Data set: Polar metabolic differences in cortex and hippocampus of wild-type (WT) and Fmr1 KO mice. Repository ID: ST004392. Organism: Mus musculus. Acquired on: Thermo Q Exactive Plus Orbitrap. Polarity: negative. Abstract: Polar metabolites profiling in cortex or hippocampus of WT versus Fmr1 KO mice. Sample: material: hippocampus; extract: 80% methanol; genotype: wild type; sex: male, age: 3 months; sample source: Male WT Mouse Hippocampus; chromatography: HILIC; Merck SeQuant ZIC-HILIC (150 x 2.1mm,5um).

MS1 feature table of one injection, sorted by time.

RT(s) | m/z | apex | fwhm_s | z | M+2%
123 | 571.261 | 4.7e5 | 5 | 1 | -
123 | 607.782 | 4.7e5 | 5 | 2 | -
123 | 145.086 | 4.6e5 | 6 | - | -
123 | 239.147 | 4.4e5 | 4 | - | -
123 | 228.160 | 4.3e5 | 5 | - | -
123 | 735.709 | 4.1e5 | 9 | 3 | -
123 | 708.767 | 4.0e5 | 6 | - | -
123 | 360.239 | 3.4e5 | 5 | - | -
123 | 431.229 | 3.3e5 | 6 | 1 | -
123 | 177.172 | 3.3e5 | 6 | - | -
123 | 819.049 | 3.1e5 | 6 | - | -
123 | 437.291 | 3.1e5 | 7 | 1 | -
123 | 149.060 | 3.0e5 | 7 | - | -
123 | 177.256 | 2.9e5 | 6 | - | -
123 | 596.777 | 2.9e5 | 4 | 2 | -
123 | 436.172 | 2.8e5 | 6 | - | -
123 | 232.065 | 2.7e5 | 5 | - | -
123 | 709.101 | 2.4e5 | 6 | - | -
123 | 159.102 | 2.4e5 | 11 | - | -
123 | 620.790 | 2.2e5 | 4 | - | -
123 | 319.176 | 2.0e5 | 6 | - | -
123 | 330.149 | 1.9e5 | 6 | - | -
123 | 229.108 | 1.8e5 | 7 | - | -
123 | 325.201 | 1.7e5 | 6 | - | -
123 | 566.452 | 1.6e5 | 4 | - | -
123 | 259.119 | 1.5e5 | 14 | - | -
123 | 281.152 | 1.4e5 | 6 | - | -
123 | 549.044 | 1.4e5 | 3 | - | -
123 | 231.124 | 1.1e5 | 3 | - | -
123 | 301.129 | 1.1e5 | 4 | - | -
123 | 315.145 | 1.1e5 | 11 | - | -
124 | 687.562 | 5.2e5 | 5 | - | -
124 | 550.048 | 3.9e5 | 5 | - | -
124 | 465.286 | 3.8e5 | 6 | 1 | -
124 | 597.027 | 3.5e5 | 4 | - | -
124 | 697.814 | 3.4e5 | 5 | 2 | -
124 | 557.848 | 3.4e5 | 5 | - | -
124 | 687.060 | 3.3e5 | 4 | 1 | -
124 | 608.033 | 3.0e5 | 7 | 2 | -
124 | 623.194 | 2.4e5 | 6 | - | -
124 | 637.972 | 2.2e5 | 9 | 3 | -
124 | 257.139 | 2.2e5 | 14 | - | -
124 | 617.799 | 2.1e5 | 6 | 2 | -
124 | 676.808 | 2.0e5 | 7 | - | -
124 | 621.040 | 1.8e5 | 6 | - | -
124 | 241.084 | 1.5e5 | 4 | - | -
124 | 287.150 | 1.5e5 | 16 | - | -
124 | 329.197 | 1.2e5 | 10 | - | -
124 | 626.294 | 1.2e5 | 7 | - | -
124 | 286.166 | 1.1e5 | 6 | - | -
124 | 321.095 | 1.0e5 | 7 | - | -
124 | 332.099 | 9.1e4 | 6 | - | -
124 | 289.129 | 6.4e4 | 6 | - | -
124 | 303.218 | 6.2e4 | 6 | - | -
125 | 202.108 | 6.0e5 | 10 | - | -
125 | 708.735 | 5.0e5 | 6 | 3 | -
125 | 610.538 | 4.9e5 | 3 | - | -
125 | 206.082 | 4.7e5 | 9 | - | -
125 | 261.134 | 4.6e5 | 6 | - | -
125 | 713.019 | 4.5e5 | 9 | 3 | -
125 | 133.065 | 4.3e5 | 7 | - | -
125 | 185.027 | 4.3e5 | 16 | - | -
125 | 804.710 | 4.3e5 | 7 | 3 | -
125 | 531.009 | 4.0e5 | 5 | 2 | -
125 | 188.038 | 3.9e5 | 11 | - | -
125 | 199.097 | 3.3e5 | 9 | - | -
125 | 381.124 | 3.2e5 | 5 | - | -
125 | 632.800 | 3.0e5 | 7 | - | -
125 | 185.081 | 2.9e5 | 19 | - | -
125 | 628.301 | 2.8e5 | 3 | - | -
125 | 243.160 | 2.8e5 | 7 | - | -
125 | 541.045 | 2.8e5 | 4 | - | -
125 | 315.181 | 2.8e5 | 7 | - | -
125 | 271.191 | 2.7e5 | 7 | - | -
125 | 558.451 | 2.6e5 | 4 | - | -
125 | 306.077 | 2.4e5 | 7 | - | -
125 | 607.531 | 2.4e5 | 4 | - | -
125 | 79.781 | 2.4e5 | 9 | - | -
125 | 531.260 | 2.3e5 | 8 | 2 | -
125 | 697.563 | 2.1e5 | 6 | 2 | -
125 | 570.169 | 2.0e5 | 4 | - | -
125 | 232.139 | 2.0e5 | 6 | - | -
125 | 610.287 | 1.9e5 | 5 | - | -
125 | 618.050 | 1.9e5 | 7 | - | -
125 | 273.171 | 1.8e5 | 4 | - | -
125 | 229.155 | 1.8e5 | 7 | - | -
125 | 550.249 | 1.7e5 | 6 | - | -
125 | 541.848 | 1.7e5 | 4 | - | -
125 | 735.371 | 1.6e5 | 6 | - | -
125 | 500.208 | 1.6e5 | 7 | - | -
125 | 694.568 | 1.6e5 | 3 | 2 | -
125 | 300.158 | 1.4e5 | 4 | - | -
125 | 243.171 | 1.4e5 | 7 | - | -
125 | 417.213 | 1.4e5 | 6 | - | -
125 | 275.150 | 1.4e5 | 9 | - | -
125 | 452.168 | 1.4e5 | 7 | - | -
125 | 694.320 | 1.3e5 | 6 | - | -
125 | 223.028 | 1.2e5 | 3 | - | -
125 | 299.186 | 1.2e5 | 3 | - | -
125 | 291.145 | 1.2e5 | 8 | - | -
125 | 300.182 | 1.1e5 | 4 | - | -
125 | 451.307 | 5.5e5 | 6 | 1 | -
125 | 257.176 | 2.1e5 | 6 | - | -
125 | 676.557 | 1.7e5 | 6 | 2 | -
125 | 695.317 | 1.6e5 | 7 | - | -
125 | 555.053 | 1.4e5 | 6 | - | -
125 | 460.176 | 1.3e5 | 5 | - | -
125 | 551.253 | 1.2e5 | 6 | - | -
125 | 555.455 | 1.2e5 | 6 | - | -
125 | 456.181 | 1.1e5 | 7 | - | -
125 | 316.166 | 8.9e4 | 10 | - | -
125 | 451.271 | 7.5e4 | 7 | - | -
125 | 478.478 | 6.3e4 | 6 | - | -
125 | 512.206 | 6.2e4 | 6 | - | -
125 | 502.223 | 6.0e4 | 4 | - | -
125 | 669.289 | 5.7e4 | 6 | - | -
125 | 303.145 | 5.4e4 | 6 | - | -
125 | 389.182 | 5.3e4 | 6 | - | -
125 | 498.192 | 5.0e4 | 6 | - | -
125 | 522.237 | 4.9e4 | 11 | - | -
125 | 516.202 | 4.9e4 | 7 | - | -
126 | 541.245 | 3.5e5 | 6 | - | -
126 | 541.446 | 3.5e5 | 4 | - | -
126 | 103.502 | 2.9e5 | 7 | - | -
126 | 786.952 | 2.3e5 | 6 | - | -
126 | 917.887 | 1.8e5 | 6 | - | -
126 | 794.555 | 1.7e5 | 26 | - | -
126 | 309.101 | 1.7e5 | 7 | - | -
126 | 555.254 | 1.5e5 | 6 | - | -
126 | 239.648 | 1.5e5 | 7 | - | -
126 | 379.776 | 1.4e5 | 9 | 3 | -
126 | 432.181 | 1.1e5 | 7 | - | -
126 | 272.151 | 8.4e4 | 4 | - | -
127 | 360.149 | 5.6e4 | 7 | - | -
128 | 91.029 | 3.2e5 | 6 | - | -
128 | 112.984 | 2.1e5 | 32 | - | -
128 | 241.119 | 1.2e5 | 26 | - | -
128 | 272.078 | 1.0e5 | 17 | - | -
128 | 771.424 | 9.8e4 | 9 | - | -
128 | 363.573 | 7.2e4 | 11 | - | -
128 | 570.670 | 7.4e4 | 11 | - | -
129 | 109.039 | 5.3e5 | 6 | - | -
129 | 82.028 | 2.2e5 | 4 | - | -
129 | 130.086 | 1.0e5 | 38 | - | -
129 | 342.567 | 8.5e4 | 11 | - | -
129 | 277.123 | 7.3e4 | 14 | - | -
129 | 236.105 | 5.0e4 | 115 | - | -
129 | 584.358 | 5.7e4 | 30 | - | -
129 | 518.218 | 5.0e4 | 16 | - | -
131 | 728.153 | 3.1e5 | 13 | 1 | -
131 | 165.040 | 1.4e5 | 29 | - | -
131 | 208.015 | 1.1e5 | 9 | - | -
131 | 808.552 | 9.0e4 | 48 | - | -
131 | 201.076 | 8.4e4 | 36 | - | -
131 | 778.517 | 7.6e4 | 42 | - | -
131 | 557.329 | 9.1e4 | 18 | - | -
131 | 582.342 | 5.5e4 | 17 | - | -
132 | 172.097 | 1.5e5 | 36 | - | -
132 | 903.968 | 1.2e5 | 53 | - | -
132 | 795.559 | 7.8e4 | 22 | - | -
133 | 135.044 | 2.6e5 | 32 | - | -
133 | 271.061 | 9.6e4 | 18 | - | -
133 | 146.024 | 9.1e4 | 188 | - | -
133 | 245.103 | 8.0e4 | 34 | - | -
133 | 734.915 | 7.2e4 | 6 | - | -
133 | 97.065 | 6.1e4 | 20 | - | -
135 | 89.023 | 5.2e5 | 102 | - | -
135 | 75.007 | 5.3e4 | 25 | - | -
136 | 107.043 | 1.3e5 | 13 | - | -
136 | 213.186 | 1.0e5 | 39 | - | -
136 | 81.044 | 9.4e4 | 16 | - | -
136 | 161.045 | 9.3e4 | 36 | - | -
136 | 202.072 | 8.0e4 | 43 | - | -
136 | 139.075 | 7.3e4 | 20 | - | -
136 | 203.092 | 7.0e4 | 40 | - | -
136 | 101.023 | 6.2e4 | 35 | - | -
136 | 214.967 | 5.3e4 | 14 | - | -
138 | 122.035 | 1.0e5 | 12 | - | -
138 | 215.959 | 6.0e4 | 17 | - | -
138 | 93.008 | 5.9e4 | 14 | - | -
138 | 167.016 | 5.4e4 | 14 | - | -
139 | 213.963 | 6.1e5 | 19 | - | -
139 | 148.051 | 1.8e5 | 12 | - | -
139 | 136.051 | 1.3e5 | 12 | - | -
139 | 174.022 | 1.1e5 | 22 | - | -
139 | 124.050 | 9.7e4 | 12 | - | -
139 | 175.062 | 8.7e4 | 12 | - | -
139 | 821.576 | 6.9e4 | 20 | - | -
141 | 131.070 | 2.1e5 | 42 | - | -
141 | 149.023 | 1.3e5 | 22 | - | -
141 | 848.603 | 5.4e4 | 10 | - | -
142 | 199.006 | 1.4e5 | 23 | - | -
142 | 187.061 | 8.9e4 | 42 | - | -
142 | 199.061 | 5.4e4 | 22 | - | -
144 | 132.056 | 5.8e5 | 14 | - | -
144 | 130.040 | 2.1e5 | 13 | - | -
144 | 121.051 | 2.1e5 | 13 | - | -
144 | 131.035 | 2.0e5 | 12 | - | -
144 | 137.023 | 1.9e5 | 22 | - | -
144 | 149.046 | 7.2e4 | 10 | - | -
144 | 213.089 | 7.1e4 | 12 | - | -
145 | 150.001 | 7.9e4 | 20 | - | -
146 | 196.010 | 2.2e5 | 20 | - | -
146 | 172.991 | 1.7e5 | 14 | - | -
146 | 164.034 | 8.4e4 | 26 | - | -
148 | 138.019 | 5.1e5 | 19 | 1 | -
148 | 134.006 | 4.2e5 | 28 | 1 | 12
148 | 220.064 | 2.3e5 | 52 | - | -
148 | 78.781 | 1.0e5 | 4 | - | -
148 | 171.011 | 1.0e5 | 23 | - | -
149 | 123.044 | 1.6e5 | 198 | - | -
149 | 151.039 | 1.3e5 | 29 | - | -
149 | 192.066 | 1.1e5 | 42 | - | -
149 | 928.470 | 6.9e4 | 38 | 2 | -
151 | 91.021 | 2.9e5 | 36 | - | -
151 | 211.061 | 1.7e5 | 13 | - | -
151 | 215.056 | 1.0e5 | 19 | - | -
152 | 78.781 | 9.9e4 | 4 | - | -
155 | 132.056 | 4.7e5 | 19 | - | -
155 | 105.045 | 2.0e5 | 19 | - | -
155 | 130.040 | 1.9e5 | 13 | - | -
155 | 171.067 | 1.9e5 | 7 | - | -
155 | 157.051 | 1.8e5 | 13 | - | -
155 | 121.051 | 1.7e5 | 19 | - | -
155 | 131.035 | 1.7e5 | 7 | - | -
155 | 134.035 | 1.5e5 | 20 | - | -
155 | 150.066 | 1.4e5 | 20 | - | -
155 | 186.078 | 1.3e5 | 6 | - | -
155 | 133.051 | 1.2e5 | 13 | - | -
155 | 147.067 | 1.0e5 | 6 | - | -
155 | 107.024 | 8.8e4 | 20 | - | -
155 | 144.056 | 8.7e4 | 7 | - | -
155 | 146.071 | 8.5e4 | 6 | - | -
155 | 175.062 | 8.3e4 | 6 | - | -
155 | 74.989 | 7.3e4 | 28 | - | -
155 | 172.062 | 6.9e4 | 6 | - | -
155 | 149.046 | 5.2e4 | 16 | - | -
155 | 205.127 | 5.1e4 | 32 | - | -
157 | 116.070 | 7.4e4 | 78 | - | -
158 | 204.123 | 4.8e5 | 32 | - | -
159 | 117.018 | 5.4e4 | 79 | - | -
161 | 181.991 | 9.0e4 | 19 | - | -
161 | 208.028 | 6.3e4 | 35 | - | -
161 | 710.356 | 6.3e4 | 35 | - | -
162 | 83.024 | 4.9e5 | 13 | - | -
162 | 145.051 | 3.4e5 | 12 | - | -
162 | 118.040 | 1.7e5 | 20 | - | -
162 | 92.024 | 1.5e5 | 12 | - | -
162 | 136.050 | 1.2e5 | 20 | - | -
162 | 98.023 | 1.2e5 | 30 | - | -
162 | 162.066 | 1.0e5 | 13 | - | -
162 | 124.050 | 1.0e5 | 12 | - | -
162 | 122.035 | 9.6e4 | 17 | - | -
162 | 198.078 | 9.3e4 | 13 | - | -
162 | 82.040 | 8.9e4 | 13 | - | -
162 | 189.077 | 8.5e4 | 6 | - | -
162 | 108.019 | 6.9e4 | 20 | - | -
162 | 114.018 | 6.9e4 | 13 | - | -
162 | 95.024 | 5.7e4 | 9 | - | -
162 | 146.035 | 5.4e4 | 7 | - | -
162 | 183.066 | 5.1e4 | 12 | - | -
162 | 138.066 | 5.1e4 | 16 | - | -
162 | 135.055 | 5.0e4 | 12 | - | -
164 | 158.081 | 1.3e5 | 59 | - | -
165 | 727.372 | 7.0e4 | 14 | - | -
165 | 714.016 | 6.1e4 | 20 | 3 | -
167 | 78.781 | 1.5e5 | 26 | - | -
168 | 110.999 | 5.6e4 | 173 | - | -
171 | 188.986 | 5.1e5 | 13 | 1 | -
171 | 925.477 | 6.2e4 | 10 | - | -
171 | 235.121 | 5.8e4 | 167 | - | -
175 | 132.048 | 7.6e4 | 24 | - | -
175 | 231.087 | 5.6e4 | 65 | - | -
175 | 926.483 | 5.0e4 | 22 | - | -
175 | 164.115 | 5.0e4 | 129 | - | -
177 | 100.945 | 2.8e5 | 11 | - | -
177 | 819.386 | 2.3e5 | 16 | 3 | -
177 | 622.047 | 1.0e5 | 7 | - | -
177 | 175.062 | 7.8e4 | 14 | - | -
177 | 198.078 | 6.3e4 | 7 | - | -
177 | 177.077 | 5.6e4 | 7 | - | -
177 | 160.051 | 5.4e4 | 7 | - | -
177 | 829.064 | 5.3e4 | 7 | - | -
177 | 153.991 | 5.2e4 | 68 | - | -
177 | 210.078 | 5.0e4 | 7 | - | -
177 | 213.089 | 5.0e4 | 20 | - | -
177 | 621.294 | 1.5e5 | 13 | 2 | -
178 | 101.059 | 6.2e5 | 50 | 1 | -
178 | 179.070 | 1.1e5 | 46 | - | -
178 | 614.034 | 6.9e4 | 9 | - | -
178 | 162.066 | 5.8e4 | 7 | - | -
178 | 172.062 | 5.4e4 | 7 | - | -
178 | 621.545 | 1.7e5 | 11 | - | -
178 | 613.783 | 6.3e4 | 13 | - | -
180 | 241.083 | 4.5e5 | 24 | 1 | -
180 | 133.086 | 2.4e5 | 22 | - | -
180 | 126.038 | 9.8e4 | 20 | - | -
180 | 928.974 | 5.3e4 | 22 | - | -
180 | 178.050 | 5.1e4 | 42 | - | -
180 | 83.049 | 5.0e4 | 20 | - | -
183 | 188.092 | 1.8e5 | 55 | - | -
183 | 142.050 | 5.8e4 | 55 | - | -
183 | 182.988 | 5.0e4 | 127 | - | -
183 | 479.302 | 1.1e5 | 21 | - | -
183 | 277.060 | 6.9e4 | 25 | - | -
184 | 133.991 | 2.2e5 | 16 | - | -
184 | 275.104 | 5.1e4 | 47 | - | -
184 | 202.054 | 5.0e4 | 19 | - | -
185 | 137.027 | 6.2e4 | 23 | - | -
185 | 142.956 | 5.8e4 | 17 | - | -
185 | 149.046 | 5.5e4 | 13 | - | -
187 | 179.988 | 2.2e5 | 200 | - | -
187 | 122.037 | 6.0e4 | 9 | - | -
188 | 76.969 | 4.0e5 | 20 | - | -
188 | 218.049 | 1.7e5 | 40 | - | -
188 | 201.124 | 8.1e4 | 72 | - | -
188 | 167.057 | 5.8e4 | 104 | - | -
190 | 610.792 | 1.1e5 | 17 | 2 | -
191 | 611.042 | 1.5e5 | 14 | - | -
191 | 603.280 | 6.7e4 | 15 | - | -
193 | 83.024 | 5.2e5 | 12 | - | -
193 | 89.023 | 4.6e5 | 14 | - | -
193 | 131.035 | 1.6e5 | 4 | - | -
193 | 82.040 | 1.3e5 | 12 | - | -
193 | 107.024 | 1.0e5 | 20 | - | -
193 | 124.050 | 9.7e4 | 12 | - | -
193 | 151.050 | 8.5e4 | 30 | - | -
193 | 603.531 | 8.2e4 | 20 | - | -
193 | 110.035 | 7.4e4 | 13 | - | -
193 | 114.018 | 6.7e4 | 50 | - | -
193 | 170.081 | 6.4e4 | 53 | - | -
193 | 203.049 | 6.0e4 | 40 | - | -
193 | 100.039 | 6.0e4 | 29 | - | -
193 | 99.019 | 5.2e4 | 13 | - | -
193 | 611.544 | 5.1e4 | 13 | - | -
193 | 74.023 | 5.0e4 | 88 | - | -
194 | 117.054 | 5.7e5 | 32 | - | -
194 | 604.537 | 2.8e5 | 20 | - | -
194 | 805.382 | 2.2e5 | 17 | 1 | -
194 | 173.045 | 1.2e5 | 26 | - | -
197 | 111.019 | 1.7e5 | 7 | - | -
197 | 182.012 | 6.5e4 | 26 | - | -
198 | 131.035 | 1.6e5 | 4 | - | -
198 | 186.078 | 1.2e5 | 12 | - | -
198 | 122.035 | 9.9e4 | 12 | - | -
198 | 162.066 | 8.7e4 | 16 | - | -
198 | 198.078 | 7.6e4 | 12 | - | -
198 | 189.077 | 7.0e4 | 27 | - | -
198 | 172.062 | 6.9e4 | 6 | - | -
198 | 204.981 | 5.6e4 | 16 | - | -
198 | 108.055 | 5.5e4 | 10 | - | -
198 | 202.072 | 5.1e4 | 30 | - | -
198 | 146.027 | 5.1e4 | 30 | - | -
198 | 177.077 | 5.1e4 | 6 | - | -
200 | 186.113 | 1.4e5 | 72 | - | -
200 | 229.038 | 9.0e4 | 26 | - | -
201 | 143.107 | 3.7e5 | 7 | - | -
203 | 89.023 | 4.4e5 | 12 | - | -
203 | 87.044 | 3.4e5 | 17 | - | -
203 | 152.985 | 7.3e4 | 20 | - | -
204 | 188.002 | 1.7e5 | 16 | - | -
204 | 113.034 | 1.4e5 | 27 | - | -
206 | 143.107 | 3.8e5 | 19 | - | -
206 | 133.051 | 8.3e4 | 9 | - | -
206 | 131.035 | 7.6e4 | 6 | - | -
206 | 78.707 | 6.9e4 | 4 | - | -
206 | 138.066 | 6.7e4 | 20 | - | -
206 | 177.077 | 5.7e4 | 13 | - | -
207 | 76.969 | 3.7e5 | 9 | - | -
207 | 99.007 | 1.3e5 | 40 | - | -
207 | 96.959 | 5.9e4 | 22 | - | -
207 | 96.976 | 5.4e4 | 59 | - | -
208 | 124.990 | 1.9e5 | 17 | - | -
208 | 78.744 | 7.7e4 | 9 | - | -
210 | 232.119 | 6.8e4 | 52 | - | -
210 | 86.023 | 5.9e4 | 25 | - | -
210 | 211.011 | 5.6e4 | 27 | - | -
211 | 131.035 | 8.4e4 | 6 | - | -
213 | 87.044 | 5.0e5 | 10 | - | -
213 | 89.023 | 4.3e5 | 10 | - | -
213 | 129.055 | 2.5e5 | 55 | - | -
213 | 227.103 | 1.4e5 | 56 | - | -
214 | 76.969 | 4.0e5 | 13 | - | -
214 | 78.707 | 9.1e4 | 9 | - | -
214 | 78.781 | 5.1e4 | 17 | - | -
214 | 129.029 | 5.0e4 | 14 | - | -
214 | 231.135 | 7.3e4 | 59 | - | -
216 | 167.978 | 9.8e4 | 14 | - | -
216 | 78.744 | 9.7e4 | 12 | - | -
216 | 131.035 | 4.9e4 | 6 | - | -
217 | 87.044 | 5.3e5 | 7 | - | -
217 | 121.028 | 3.9e5 | 9 | - | -
221 | 145.051 | 2.9e5 | 10 | - | -
221 | 227.067 | 2.6e5 | 23 | - | -
221 | 137.034 | 1.8e5 | 35 | - | -
221 | 131.035 | 1.6e5 | 6 | - | -
221 | 133.051 | 1.2e5 | 7 | - | -
221 | 189.077 | 7.7e4 | 4 | - | -
221 | 146.071 | 7.4e4 | 20 | - | -
221 | 93.044 | 6.8e4 | 22 | - | -
